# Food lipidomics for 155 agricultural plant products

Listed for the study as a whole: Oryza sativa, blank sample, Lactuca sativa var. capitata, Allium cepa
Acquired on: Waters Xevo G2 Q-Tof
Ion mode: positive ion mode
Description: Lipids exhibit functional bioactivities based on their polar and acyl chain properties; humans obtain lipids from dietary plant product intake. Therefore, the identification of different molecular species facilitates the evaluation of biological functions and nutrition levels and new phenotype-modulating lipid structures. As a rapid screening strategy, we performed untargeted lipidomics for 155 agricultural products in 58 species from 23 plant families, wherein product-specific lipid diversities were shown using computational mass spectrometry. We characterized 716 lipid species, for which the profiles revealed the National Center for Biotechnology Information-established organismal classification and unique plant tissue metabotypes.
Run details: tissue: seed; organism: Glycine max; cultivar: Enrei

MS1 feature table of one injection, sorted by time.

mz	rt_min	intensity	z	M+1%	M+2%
1033.8603	7.75	8.7e2	-	-	-
103.1160	7.75	8.4e2	-	-	-
1032.8712	7.78	1.6e3	-	-	-
885.7635	7.78	1.6e3	-	-	-
987.8429	7.78	1.3e3	-	-	-
1046.8970	7.78	1.2e3	-	-	-
912.7886	7.78	1.0e3	-	-	-
309.2205	7.78	8.3e2	-	-	-
419.3125	7.81	2.2e3	-	-	-
228.1976	7.81	1.7e3	-	-	-
938.7046	7.81	1.4e3	-	-	-
129.1047	7.81	7.7e2	-	-	-
1048.8732	7.81	7.0e2	-	-	-
924.8287	7.85	1.4e3	-	-	-
925.8011	7.85	1.2e3	-	-	-
149.0282	7.85	1.1e3	-	-	-
962.8311	7.85	1.0e3	-	-	-
831.7212	7.85	9.9e2	-	-	-
984.8164	7.89	1.9e3	-	-	-
979.8295	7.89	1.1e3	-	-	-
792.6955	7.92	1.7e3	-	-	-
983.8225	7.92	7.4e2	-	-	-
936.6147	7.92	7.3e2	-	-	-
987.6310	7.96	1.6e3	-	-	-
910.7933	7.96	1.1e3	-	-	-
968.7972	7.96	1.0e3	-	-	-
979.8030	7.96	7.7e2	-	-	-
1005.8198	7.96	6.2e2	-	-	-
966.7900	7.99	1.6e3	-	-	-
954.7912	7.99	6.2e2	-	-	-
419.3152	8.10	2.0e3	-	-	-
251.1853	8.10	1.3e3	-	-	-
780.6973	8.10	8.7e2	-	-	-
915.7770	8.14	1.5e3	-	-	-
195.1239	8.14	7.5e2	-	-	-
969.8218	8.17	9.6e2	-	-	-
898.2516	8.21	1.9e3	-	-	-
880.6923	8.21	1.3e3	-	-	-
968.8340	8.21	1.1e3	-	-	-
903.0876	8.21	7.7e2	-	-	-
953.8461	8.24	1.2e3	-	-	-
952.8145	8.28	1.5e3	-	-	-
1015.8549	8.28	9.4e2	-	-	-
1038.6408	8.28	9.1e2	-	-	-
980.8099	8.28	7.8e2	-	-	-
894.8186	8.31	2.1e3	-	-	-
893.8327	8.31	6.0e2	-	-	-
782.7176	8.35	1.7e3	-	-	-
953.7901	8.35	1.2e3	-	-	-
950.7901	8.35	7.8e2	-	-	-
188.9603	8.39	1.4e3	-	-	-
228.1992	8.39	9.3e2	-	-	-
893.6883	8.42	1.9e3	-	-	-
951.8024	8.42	1.7e3	-	-	-
809.7369	8.42	9.9e2	-	-	-
950.8593	8.46	1.8e3	-	-	-
601.5052	8.53	9.9e2	-	-	-
954.8402	8.60	2.1e3	-	-	-
991.6498	8.60	1.1e3	-	-	-
1016.8990	8.60	8.5e2	-	-	-
883.7397	8.60	7.7e2	-	-	-
983.8295	8.64	9.7e2	-	-	-
928.7744	8.67	2.0e3	-	-	-
920.7135	8.67	1.6e3	-	-	-
149.9326	8.67	1.4e3	-	-	-
170.1268	8.71	2.0e3	-	-	-
251.1870	8.71	1.9e3	-	-	-
967.8214	8.71	1.4e3	-	-	-
953.8270	8.71	1.2e3	-	-	-
190.9598	8.71	8.7e2	-	-	-
195.1228	8.71	6.8e2	-	-	-
847.7688	8.74	1.0e3	-	-	-
228.1935	8.74	5.6e2	-	-	-
948.8445	8.78	1.8e3	-	-	-
962.8348	8.78	7.8e2	-	-	-
873.7301	8.82	2.0e3	-	-	-
857.7350	8.82	1.9e3	-	-	-
837.7688	8.89	1.3e3	1	54	-
885.7806	8.89	8.1e2	-	-	-
989.8701	8.89	6.5e2	-	-	-
1044.6782	8.92	1.7e3	-	-	-
602.5297	8.92	1.4e3	-	-	-
1000.8652	8.92	9.9e2	-	-	-
604.5419	8.92	9.7e2	-	-	-
1042.6701	8.92	9.5e2	-	-	-
883.5305	8.92	7.0e2	-	-	-
1003.9125	8.92	6.5e2	-	-	-
973.8366	8.96	6.8e2	-	-	-
908.6740	8.96	5.6e2	-	-	-
969.8158	8.99	1.1e3	-	-	-
392.2935	9.04	7.0e2	-	-	-
420.3195	9.04	6.1e2	-	-	-
894.7562	9.07	1.6e3	-	-	-
706.6501	9.07	1.3e3	-	-	-
955.8419	9.10	1.7e3	-	-	-
941.6570	9.10	1.5e3	-	-	-
939.8196	9.10	9.9e2	-	-	-
1007.9028	9.17	2.2e3	-	-	-
876.2458	9.17	1.7e3	-	-	-
947.8591	9.21	2.2e3	-	-	-
1000.8865	9.21	1.5e3	1	50	-
879.0046	9.21	1.1e3	-	-	-
885.7990	9.25	2.2e3	-	-	-
1044.6933	9.25	1.1e3	-	-	-
1046.6927	9.28	1.1e3	-	-	-
904.5627	9.32	1.7e3	-	-	-
987.8632	9.32	1.5e3	-	-	-
977.8780	9.32	9.8e2	-	-	-
990.8613	9.32	9.8e2	-	-	-
982.8706	9.32	9.7e2	-	-	-
960.8755	9.32	7.4e2	-	-	-
927.8331	9.35	1.0e3	-	-	-
929.0808	9.39	1.5e3	-	-	-
1016.8623	9.39	5.8e2	-	-	-
188.9585	9.42	1.2e3	-	-	-
228.1931	9.42	9.2e2	-	-	-
848.7876	9.42	7.7e2	-	-	-
1019.7044	9.42	7.0e2	-	-	-
1044.9206	9.45	2.2e3	1	84	-
1002.8676	9.45	1.2e3	-	-	-
873.7855	9.45	1.2e3	-	-	-
149.0209	9.45	1.0e3	-	-	-
978.8736	9.45	8.4e2	-	-	-
251.1853	9.49	1.7e3	-	-	-
681.6320	9.49	1.5e3	-	-	-
895.7421	9.49	7.9e2	-	-	-
1014.8797	9.49	7.9e2	-	-	-
872.7647	9.53	1.9e3	-	-	-
1003.8937	9.53	1.6e3	-	-	-
151.0969	9.53	7.5e2	-	-	-
399.3432	9.53	5.8e2	-	-	-
195.1224	9.53	5.7e2	-	-	-
848.7506	9.56	2.2e3	-	-	-
1003.9233	9.56	8.7e2	-	-	-
959.8040	9.59	2.1e3	-	-	-
962.8758	9.59	8.7e2	-	-	-
1008.9047	9.63	2.0e3	-	-	-
1070.9369	9.63	6.6e2	-	-	-
190.9576	9.66	1.4e3	-	-	-
1022.8860	9.66	6.3e2	-	-	-
988.8791	9.70	1.6e3	1	61	-
887.7982	9.70	1.5e3	-	-	-
907.6302	9.70	1.4e3	-	-	-
996.7058	9.70	1.2e3	-	-	-
1046.7021	9.70	5.6e2	-	-	-
1022.9125	9.73	1.5e3	-	-	-
926.7842	9.73	1.1e3	-	-	-
993.8974	9.73	8.1e2	-	-	-
926.7614	9.77	1.6e3	1	71	-
1015.8990	9.77	5.6e2	-	-	-
1004.9014	9.80	1.4e3	-	-	-
913.7944	9.80	6.1e2	-	-	-
1002.8731	9.84	8.8e2	-	-	-
420.3162	9.84	8.1e2	-	-	-
1060.9354	9.86	2.1e3	-	-	-
930.5969	9.86	2.0e3	-	-	-
195.1273	9.86	6.5e2	-	-	-
1009.8910	9.90	1.4e3	1	85	-
1014.8933	9.90	7.2e2	-	-	-
899.8019	9.94	1.7e3	-	-	-
449.3407	9.94	6.4e2	-	-	-
1151.0052	9.97	6.0e2	-	-	-
1086.9625	10.00	1.4e3	-	-	-
227.1284	10.00	8.3e2	-	-	-
690.5036	10.00	7.4e2	-	-	-
1040.9059	10.00	5.8e2	-	-	-
708.6497	10.03	8.2e2	-	-	-
1019.7582	10.03	6.8e2	-	-	-
848.7717	10.03	5.8e2	-	-	-
897.7566	10.06	1.7e3	-	-	-
211.1337	10.06	8.3e2	-	-	-
714.4964	10.06	7.5e2	-	-	-
420.3156	10.09	9.2e2	-	-	-
444.4011	10.09	8.0e2	-	-	-
183.1038	10.09	6.5e2	-	-	-
928.7718	10.12	2.1e3	-	-	-
913.8117	10.12	1.7e3	-	-	-
994.8679	10.12	1.2e3	-	-	-
237.1705	10.12	6.1e2	-	-	-
151.0967	10.12	5.6e2	-	-	-
954.8022	10.23	1.9e3	-	-	-
1004.9122	10.23	1.6e3	-	-	-
397.3801	10.23	8.6e2	-	-	-
1023.7406	10.23	6.6e2	-	-	-
873.7766	10.26	1.2e3	-	-	-
989.9084	10.26	8.8e2	-	-	-
1017.9159	10.26	8.3e2	-	-	-
428.3761	10.26	6.8e2	-	-	-
193.1503	10.26	6.5e2	-	-	-
901.7883	10.30	1.4e3	-	-	-
1003.8862	10.30	1.3e3	-	-	-
901.8347	10.30	6.3e2	-	-	-
960.0807	10.33	1.2e3	-	-	-
1046.9370	10.33	8.3e2	-	-	-
1008.8852	10.33	6.4e2	-	-	-
960.0253	10.37	1.8e3	-	-	-
1031.9122	10.37	9.0e2	-	-	-
1014.8869	10.37	6.5e2	-	-	-
896.7757	10.39	1.6e3	-	-	-
227.1240	10.39	9.2e2	-	-	-
